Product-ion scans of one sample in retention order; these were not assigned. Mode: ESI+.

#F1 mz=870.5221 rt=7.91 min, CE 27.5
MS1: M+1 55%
Ion m/z   rel_int
86.097    31
91.949    12
95.011    6
129.849   6
146.982   53
309.278   7
571.016   7
597.485   7
619.473   100
704.556   7
743.469   30
802.539   20

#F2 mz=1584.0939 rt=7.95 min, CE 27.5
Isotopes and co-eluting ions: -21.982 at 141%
Ion m/z   rel_int
130.993   9
144.098   10
146.973   10
146.982   79
155.192   9
176.820   12
184.074   17
234.956   14
266.597   12
306.112   15
341.023   15
341.064   15
549.711   18
619.470   100
621.485   89
645.493   41
743.470   53
745.482   43
802.543   20
804.558   32
1410.740  18

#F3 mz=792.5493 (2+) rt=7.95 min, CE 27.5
Ion m/z   rel_int
184.074   100

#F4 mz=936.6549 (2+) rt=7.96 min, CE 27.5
Ion m/z   rel_int
133.086   12
185.428   6
186.548   6
235.729   8
269.429   6
276.844   8
297.091   7
303.720   9
306.737   7
309.280   100
310.286   10
444.211   8
445.144   9
448.441   8
1241.760  11
1830.154  12

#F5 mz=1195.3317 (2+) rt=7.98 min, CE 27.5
Ion m/z   rel_int
465.241   4
599.504   19
600.512   5
605.639   3
621.487   100
622.492   33
745.480   53
746.483   17
804.554   56
805.556   17

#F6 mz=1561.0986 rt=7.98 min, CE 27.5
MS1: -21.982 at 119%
Ion m/z   rel_int
146.982   100
184.074   32
234.634   10
237.427   10
309.637   11
476.648   11
573.490   18
595.472   83
596.479   44
621.487   91
622.493   44
719.347   12
719.469   48
720.477   16
728.680   12
745.485   31
746.489   18
778.549   21
779.544   23
804.560   34
805.554   26
976.515   14

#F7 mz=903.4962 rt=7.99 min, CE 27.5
Ion m/z   rel_int
91.953    8
286.959   4
286.991   100
305.001   8
485.202   4
882.431   3
903.503   17

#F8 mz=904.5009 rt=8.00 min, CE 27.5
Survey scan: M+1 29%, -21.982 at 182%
Ion m/z   rel_int
89.060    7
91.951    25
286.991   100
287.020   8
287.996   14
320.908   7
382.415   7
904.493   17

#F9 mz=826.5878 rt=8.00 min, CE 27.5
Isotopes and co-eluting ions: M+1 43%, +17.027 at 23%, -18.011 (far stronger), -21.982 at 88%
Ion m/z   rel_int
86.097    11
91.947    11
91.954    33
146.983   8
184.074   100
535.422   6
643.467   6
817.744   6

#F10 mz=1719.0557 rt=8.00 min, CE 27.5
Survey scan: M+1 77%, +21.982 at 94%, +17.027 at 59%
Ion m/z   rel_int
131.553   30
134.576   34
146.003   31
146.982   54
152.199   33
419.518   47
422.566   55
433.075   54
621.488   100
697.308   62
864.985   61
938.859   53

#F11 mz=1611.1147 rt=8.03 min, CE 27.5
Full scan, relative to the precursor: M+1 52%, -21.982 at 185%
Ion m/z   rel_int
123.116   8
130.717   9
146.982   90
155.709   8
169.074   9
184.075   14
284.580   14
371.991   14
407.998   13
599.503   19
621.489   100
622.491   71
645.489   95
646.491   73
745.484   36
746.479   32
769.482   30
770.490   25
804.559   22
805.559   34
829.553   16

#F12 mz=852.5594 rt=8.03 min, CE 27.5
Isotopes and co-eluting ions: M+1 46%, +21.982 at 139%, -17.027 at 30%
Ion m/z   rel_int
86.097    18
91.951    100
98.944    10
135.011   11
146.983   23
184.075   26
209.852   13
638.604   12
651.835   12
669.486   34

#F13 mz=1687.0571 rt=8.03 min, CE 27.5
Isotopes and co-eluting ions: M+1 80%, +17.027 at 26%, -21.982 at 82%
Ion m/z   rel_int
143.856   14
146.982   74
155.335   13
167.433   17
184.074   35
237.221   16
255.416   19
289.063   22
294.610   22
372.660   22
621.488   100
622.489   31
640.734   24
804.563   38
810.924   27
959.012   27

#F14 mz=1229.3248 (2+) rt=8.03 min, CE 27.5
Ion m/z   rel_int
225.023   8
228.608   8
257.216   8
365.801   9
599.507   15
604.207   13
611.489   11
621.487   100
622.492   69
745.485   49
746.482   42
804.556   72
805.563   56
1123.843  11

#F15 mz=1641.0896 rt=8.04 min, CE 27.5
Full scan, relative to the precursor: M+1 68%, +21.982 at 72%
Ion m/z   rel_int
125.000   4
146.982   9
184.074   100
484.837   4
548.389   5
621.485   6
622.493   7
706.993   4
746.489   6
780.095   4
805.555   6
925.393   4
1489.442  5

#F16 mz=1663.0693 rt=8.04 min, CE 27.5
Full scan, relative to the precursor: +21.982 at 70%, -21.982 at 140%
Ion m/z   rel_int
146.982   65
184.074   46
226.079   9
230.164   9
231.464   14
261.528   10
599.509   21
610.093   12
621.486   100
622.497   45
745.482   34
746.485   15
804.562   29

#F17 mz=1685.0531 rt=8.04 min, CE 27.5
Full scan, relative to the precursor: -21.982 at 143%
Ion m/z   rel_int
132.906   9
135.946   12
146.180   10
146.982   61
196.023   14
276.558   15
498.557   16
595.472   23
599.508   36
621.487   100
745.482   42
804.568   31
1054.746  22
1064.809  21

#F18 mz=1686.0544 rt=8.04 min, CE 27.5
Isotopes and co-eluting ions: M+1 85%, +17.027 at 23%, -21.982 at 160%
Ion m/z   rel_int
139.889   12
146.982   66
205.947   14
213.287   14
268.393   16
481.832   18
599.510   33
621.490   100
622.489   42
745.478   39
804.557   39
915.269   24

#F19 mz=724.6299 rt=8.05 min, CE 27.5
Ion m/z   rel_int
91.947    7
91.953    20
165.794   6
184.074   100
199.873   6
367.206   7
527.499   7
712.604   6

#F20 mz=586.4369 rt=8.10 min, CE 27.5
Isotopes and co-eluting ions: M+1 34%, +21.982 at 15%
Ion m/z   rel_int
91.950    11
362.189   4
418.252   23
474.315   100
530.378   29
586.441   3

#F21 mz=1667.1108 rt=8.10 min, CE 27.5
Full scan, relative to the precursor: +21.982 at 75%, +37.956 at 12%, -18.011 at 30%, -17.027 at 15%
Ion m/z   rel_int
127.635   3
127.852   4
146.981   5
147.130   3
184.074   100
202.634   4
621.490   9
1451.767  7

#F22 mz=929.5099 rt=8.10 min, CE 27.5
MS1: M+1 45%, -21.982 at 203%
Ion m/z   rel_int
89.060    3
91.949    9
256.933   3
268.982   5
286.958   3
286.991   100
305.003   4
485.211   4
929.521   16

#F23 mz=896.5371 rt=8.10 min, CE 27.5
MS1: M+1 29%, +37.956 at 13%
Ion m/z   rel_int
86.097    26
91.950    55
125.080   7
146.982   34
502.405   6
645.488   100
769.480   15
828.555   16

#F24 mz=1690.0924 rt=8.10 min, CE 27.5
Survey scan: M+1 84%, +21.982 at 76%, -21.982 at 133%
Ion m/z   rel_int
130.230   11
146.982   49
214.610   12
299.131   12
593.911   17
599.509   19
621.489   100
622.492   61
649.529   17
679.806   21
691.833   16
712.303   18
745.482   26
804.555   29
805.560   24
965.104   21
1070.821  21
1657.835  21
1658.913  19

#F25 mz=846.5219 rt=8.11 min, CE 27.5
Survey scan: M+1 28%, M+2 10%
Ion m/z   rel_int
86.097    44
91.952    41
146.982   89
166.806   9
184.074   20
188.138   10
322.994   9
438.084   10
573.489   19
581.387   11
595.472   100
625.208   10
719.465   43
778.528   30

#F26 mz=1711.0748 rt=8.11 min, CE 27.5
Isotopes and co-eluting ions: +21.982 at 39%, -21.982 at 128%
Ion m/z   rel_int
118.203   13
134.804   15
145.542   13
146.486   13
146.982   67
151.441   15
286.990   22
291.124   19
542.113   28
612.082   24
621.485   100
622.491   60
745.482   31
878.631   29
965.010   29

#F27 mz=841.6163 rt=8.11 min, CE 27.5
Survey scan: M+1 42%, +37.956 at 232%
Ion m/z   rel_int
72.102    16
91.949    36
91.954    30
161.856   15
184.074   100
232.900   16
820.005   19

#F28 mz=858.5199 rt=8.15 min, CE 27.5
Ion m/z   rel_int
86.097    6
91.952    5
184.074   100
185.078   20
186.078   7
283.020   24
607.469   4

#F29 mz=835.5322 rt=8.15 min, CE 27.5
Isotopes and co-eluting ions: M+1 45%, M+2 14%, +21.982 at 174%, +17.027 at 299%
Ion m/z   rel_int
86.097    6
91.948    6
91.954    6
184.074   100
185.077   26
186.078   14
313.277   4
415.833   3
546.114   3
575.508   5
681.052   4

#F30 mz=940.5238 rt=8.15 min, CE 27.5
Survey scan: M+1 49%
Ion m/z   rel_int
86.097    27
86.906    9
91.950    35
146.982   72
237.733   9
569.875   10
599.506   25
621.490   100
745.479   41
804.550   24

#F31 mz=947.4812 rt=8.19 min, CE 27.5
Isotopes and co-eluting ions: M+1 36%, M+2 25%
Ion m/z   rel_int
91.954    41
92.034    11
140.033   12
146.983   22
286.991   100
629.560   14
665.812   14
696.507   18
879.500   73

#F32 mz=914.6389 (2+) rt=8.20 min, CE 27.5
Ion m/z   rel_int
133.086   13
146.982   17
164.092   8
170.796   8
187.441   8
309.279   100
419.436   12
456.337   12
595.475   33
719.460   25
778.545   40
816.650   13
829.559   14
914.640   41
1083.745  13
1217.971  13

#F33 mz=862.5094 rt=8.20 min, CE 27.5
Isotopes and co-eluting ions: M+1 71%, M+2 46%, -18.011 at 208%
Ion m/z   rel_int
86.097    43
91.954    55
146.982   75
296.789   21
315.766   24
320.271   23
325.008   22
361.990   20
621.489   100
804.543   26

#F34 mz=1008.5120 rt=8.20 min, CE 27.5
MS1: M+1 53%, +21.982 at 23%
Ion m/z   rel_int
86.097    28
90.966    27
91.948    55
91.954    100
146.982   87
231.839   31
269.080   29
290.940   34
309.286   28
490.660   33
621.486   95
695.775   31
745.475   62
804.546   77

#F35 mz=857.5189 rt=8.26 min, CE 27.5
Ion m/z   rel_int
86.097    4
184.074   100
185.078   11
283.020   8

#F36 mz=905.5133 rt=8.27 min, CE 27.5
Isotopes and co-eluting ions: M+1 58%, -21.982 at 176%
Ion m/z   rel_int
91.952    22
268.983   6
286.991   100
287.020   8
290.314   4
305.002   5
328.020   4
742.092   5
827.227   5
905.517   24

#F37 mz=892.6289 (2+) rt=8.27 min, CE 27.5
Ion m/z   rel_int
133.086   15
133.119   7
139.117   9
143.881   9
145.263   8
146.570   8
176.174   9
194.166   9
203.003   12
229.574   11
241.856   11
290.423   12
309.279   100
310.285   16
567.584   15
601.096   17
994.664   20

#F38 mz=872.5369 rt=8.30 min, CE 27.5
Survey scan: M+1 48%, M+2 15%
Ion m/z   rel_int
69.053    5
86.097    40
91.953    15
95.086    4
146.982   91
344.805   3
409.311   4
420.184   4
552.701   4
568.744   4
599.505   16
621.487   100
745.482   32
804.556   24
869.794   4

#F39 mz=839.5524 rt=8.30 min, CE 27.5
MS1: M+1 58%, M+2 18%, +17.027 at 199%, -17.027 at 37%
Ion m/z   rel_int
65.079    26
78.008    23
91.949    100
141.987   25
146.983   56
203.907   27
512.299   29
656.513   35

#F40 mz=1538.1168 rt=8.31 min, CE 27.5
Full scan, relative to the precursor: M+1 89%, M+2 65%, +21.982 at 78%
Ion m/z   rel_int
108.748   6
137.996   5
146.983   7
165.986   7
184.074   100
298.495   7
328.080   6
452.391   7
586.337   7
586.705   6
1319.882  7
1347.164  7

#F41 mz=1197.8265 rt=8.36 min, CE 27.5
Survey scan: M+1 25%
Ion m/z   rel_int
91.951    38
163.112   14
219.175   79
220.178   43
563.230   58
564.233   100
565.235   87
566.236   32
620.297   43
621.301   48
622.301   22
676.357   31
677.359   48
678.364   26
732.417   33
733.425   49
734.420   28
788.483   19
789.484   20
790.481   18
845.533   15
901.615   16

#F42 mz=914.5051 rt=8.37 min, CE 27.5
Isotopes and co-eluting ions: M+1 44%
Ion m/z   rel_int
72.061    17
86.097    47
91.949    52
91.955    38
109.005   15
120.155   17
146.982   100
178.028   16
253.965   23
309.280   38
405.469   19
445.114   19
451.169   22
595.471   88
646.488   40
719.463   35

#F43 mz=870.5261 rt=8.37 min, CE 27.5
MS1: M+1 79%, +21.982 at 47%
Ion m/z   rel_int
91.948    22
91.954    35
120.967   36
133.085   13
144.951   13
222.015   100
274.334   14
309.280   40

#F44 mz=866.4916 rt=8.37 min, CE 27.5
Ion m/z   rel_int
83.984    18
89.060    19
91.954    58
131.829   20
184.075   100
487.219   29
866.485   72

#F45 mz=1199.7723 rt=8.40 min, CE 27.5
Ion m/z   rel_int
91.917    4
91.950    28
91.956    5
146.983   5
185.075   4
406.911   5
538.497   4
623.329   4
839.827   4
902.534   4
1199.780  100

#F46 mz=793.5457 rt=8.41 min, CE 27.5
Ion m/z   rel_int
66.978    5
80.003    6
86.097    39
91.953    20
104.129   6
146.972   9
146.982   68
184.074   27
241.251   6
472.332   6
542.493   100
588.506   10
610.488   21
615.456   7
666.487   53
725.562   10

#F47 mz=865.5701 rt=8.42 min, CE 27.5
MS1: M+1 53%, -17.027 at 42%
Ion m/z   rel_int
75.957    19
91.950    77
100.920   19
102.960   18
184.074   100
234.112   21
435.914   21
789.495   20

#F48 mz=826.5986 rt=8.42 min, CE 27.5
Ion m/z   rel_int
86.097    5
91.954    5
184.074   100
309.280   3

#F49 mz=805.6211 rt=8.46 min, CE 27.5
Ion m/z   rel_int
86.097    4
91.950    5
184.074   100

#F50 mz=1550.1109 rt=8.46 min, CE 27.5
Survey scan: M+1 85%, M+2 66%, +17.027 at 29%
Ion m/z   rel_int
184.074   100
806.582   3

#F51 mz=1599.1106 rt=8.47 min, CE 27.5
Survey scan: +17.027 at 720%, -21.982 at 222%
Ion m/z   rel_int
114.480   6
134.273   8
139.337   8
146.982   33
151.159   9
166.976   9
172.013   10
184.074   100
402.672   12
495.454   14
498.453   12
514.008   13
542.491   62
609.486   16
645.485   91
646.492   31
666.484   57
707.918   15
725.555   37
769.483   43
828.565   17
1122.160  20

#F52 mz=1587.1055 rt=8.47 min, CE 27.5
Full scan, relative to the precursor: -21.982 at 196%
Ion m/z   rel_int
146.982   6
184.074   100
185.078   6
198.089   7
226.797   4
239.848   4
311.360   4
322.842   5
341.333   5
370.296   5
645.496   8
666.497   6
880.202   6
1416.481  6

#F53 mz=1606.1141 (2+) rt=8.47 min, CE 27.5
Ion m/z   rel_int
239.490   18
245.516   16
301.738   19
367.527   18
445.383   19
542.494   44
645.489   100
666.488   34
725.565   51
769.488   61
770.486   37
828.558   63
1037.636  27
1212.845  28
1260.975  24

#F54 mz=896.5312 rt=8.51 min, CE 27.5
Ion m/z   rel_int
86.097    25
91.950    21
91.956    6
146.982   40
508.023   4
508.093   3
623.502   11
645.488   100
747.010   3
769.480   24
828.549   9

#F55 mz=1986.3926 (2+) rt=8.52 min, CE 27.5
Ion m/z   rel_int
542.494   27
543.500   7
623.502   10
645.487   100
646.491   29
666.486   39
667.492   10
725.559   27
726.563   8
769.481   70
770.482   20
828.555   82
829.561   30
1634.120  3

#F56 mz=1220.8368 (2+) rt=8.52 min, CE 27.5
Ion m/z   rel_int
184.074   100
301.193   10
331.908   10
338.705   11
503.709   12
645.488   78
646.486   25
698.103   12
769.481   31
770.492   14
828.552   30
1734.328  18

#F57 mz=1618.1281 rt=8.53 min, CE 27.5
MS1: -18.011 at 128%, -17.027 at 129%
Ion m/z   rel_int
144.967   8
146.982   27
184.074   100
185.077   16
186.208   7
198.089   10
230.315   8
260.594   8
352.775   8
423.101   10
542.493   39
645.490   88
646.490   80
647.501   18
666.488   40
667.489   17
725.564   17
769.482   43
770.476   21
828.561   19
829.557   22
1047.399  12

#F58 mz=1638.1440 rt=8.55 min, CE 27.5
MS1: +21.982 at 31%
Ion m/z   rel_int
125.000   3
184.074   100
185.078   5

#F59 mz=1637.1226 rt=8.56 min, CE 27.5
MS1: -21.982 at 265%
Ion m/z   rel_int
146.982   40
184.074   100
198.089   8
513.243   4
514.243   4
550.332   7
623.509   9
624.511   8
625.516   5
645.488   61
646.492   76
647.495   55
648.501   13
671.493   6
672.510   7
769.486   18
770.486   27
771.489   20
772.497   6
828.559   10
829.557   15
830.565   10

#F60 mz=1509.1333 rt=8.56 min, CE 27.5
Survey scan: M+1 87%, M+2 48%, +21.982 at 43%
Ion m/z   rel_int
125.000   3
184.074   100

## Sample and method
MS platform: Thermo Q Exactive Orbitrap
Run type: pooled QC
Sample: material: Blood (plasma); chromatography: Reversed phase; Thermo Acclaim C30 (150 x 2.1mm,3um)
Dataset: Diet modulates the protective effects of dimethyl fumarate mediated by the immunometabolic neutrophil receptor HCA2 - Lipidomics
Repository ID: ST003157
